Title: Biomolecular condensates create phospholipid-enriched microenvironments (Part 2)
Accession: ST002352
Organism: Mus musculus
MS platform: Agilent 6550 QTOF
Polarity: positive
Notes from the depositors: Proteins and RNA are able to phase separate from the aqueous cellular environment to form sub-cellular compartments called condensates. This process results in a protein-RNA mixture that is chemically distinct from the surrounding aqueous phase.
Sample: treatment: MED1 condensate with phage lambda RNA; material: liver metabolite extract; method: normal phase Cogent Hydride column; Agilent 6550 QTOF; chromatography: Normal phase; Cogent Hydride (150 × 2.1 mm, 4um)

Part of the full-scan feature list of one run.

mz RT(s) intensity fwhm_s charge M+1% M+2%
317.1 711 1.8e4 70 - - -
274.2 711 1.7e4 5 - - -
614.9 711 1.2e4 6 - - -
357.3 711 1.1e4 6 - - -
150.1 712 2.3e4 6 - - -
614.4 713 2.1e4 10 - - -
905.1 713 1.2e4 4 - - -
309.0 715 2.8e4 100 - - -
168.1 715 2.7e4 8 - - -
115.1 717 3.9e4 9 - - -
921.2 717 2.8e4 36 - - -
473.3 717 2.2e4 70 - - -
247.1 717 1.4e4 15 - - -
609.1 717 1.2e4 13 - - -
695.4 721 2.4e4 106 - - -
60.0 721 1.7e4 65 - - -
216.2 723 3.8e4 11 - - -
636.4 724 2.2e4 12 - - -
636.9 724 1.4e4 7 - - -
915.2 727 2.4e4 41 - - -
165.1 732 1.5e4 8 - - -
658.4 737 1.9e4 10 - - -
304.2 740 2.6e4 9 - - -
159.1 740 1.4e4 6 - - -
901.2 741 2.5e4 38 - - -
366.2 748 2.0e4 77 - - -
680.4 750 1.6e4 6 - - -
148.1 753 2.6e4 9 - - -
785.2 753 1.7e4 6 - - -
159.1 754 3.3e4 74 - - -
102.1 754 3.1e4 10 - - -
744.1 757 1.5e4 4 - - -
124.1 764 1.4e4 8 - - -
915.2 769 1.8e4 25 - - -
901.2 792 2.6e4 89 - - -
174.1 806 1.7e4 8 - - -
321.1 807 2.6e4 149 - - -
329.1 815 2.8e4 86 - - -
304.2 820 2.7e4 4 - - -
288.1 823 2.8e4 5 - - -
100.1 838 3.3e4 7 - - -
372.1 839 2.0e4 8 - - -
262.2 847 3.8e4 8 - - -
233.1 859 3.0e4 189 - - -
177.1 859 2.5e4 19 - - -
372.1 883 2.5e4 22 - - -
233.1 957 2.4e4 11 - - -
174.1 958 3.3e4 296 - - -
119.1 989 3.4e4 19 - - -
385.1 1048 2.2e4 4 - - -
347.0 1069 3.9e4 45 - - -
629.2 1137 1.9e4 63 - - -
368.1 1140 1.5e4 78 - - -
393.1 1145 1.1e4 17 - - -
651.1 1151 1.3e4 25 - - -
695.4 1151 1.0e4 11 - - -
105.0 1152 2.2e4 50 - - -
64.0 1159 2.4e4 69 - - -
359.0 1159 1.7e4 44 - - -
236.1 1161 1.1e4 5 - - -
318.1 1163 1.8e4 80 - - -
331.1 1164 3.0e4 87 - - -
106.1 1172 1.2e4 7 - - -
206.1 1180 1.1e4 7 - - -
922.0 1187 1.3e4 70 - - -
249.1 1211 1.5e4 103 - - -
222.1 1212 1.5e4 97 - - -
249.1 1257 1.5e4 12 - - -
189.1 1268 1.4e4 9 - - -
317.1 1294 3.8e4 10 - - -
317.1 1310 3.1e4 9 - - -
317.1 1317 2.8e4 20 - - -
321.1 1321 3.1e4 285 - - -
129.1 1333 1.3e4 85 - - -
317.1 1336 2.0e4 29 - - -
306.1 1347 9.6e3 31 - - -
383.3 1348 1.1e4 43 - - -
296.1 1349 1.5e4 30 - - -
249.1 1356 1.8e4 92 - - -
310.1 1358 7.5e3 17 - - -
60.1 1360 8.2e3 44 - - -
121.1 1362 7.8e3 26 - - -
616.9 1367 1.1e4 109 - - -
279.0 1367 8.8e3 28 - - -
518.9 1369 1.1e4 100 - - -
622.9 1371 5.6e3 12 - - -
558.0 1374 5.9e3 16 - - -
264.0 1374 5.1e3 5 - - -
198.2 1375 6.0e3 18 - - -
318.9 1377 3.5e4 284 - - -
177.1 1377 3.3e4 126 - - -
333.0 1377 1.0e4 73 - - -
321.1 1378 2.4e4 11 - - -
261.0 1379 6.7e3 15 - - -
243.0 1379 4.9e3 10 - - -
279.0 1381 1.3e4 24 - - -
117.1 1381 6.6e3 14 - - -
513.9 1382 3.7e4 242 - - -
462.0 1382 7.3e3 30 - - -
321.1 1383 2.5e4 4 - - -
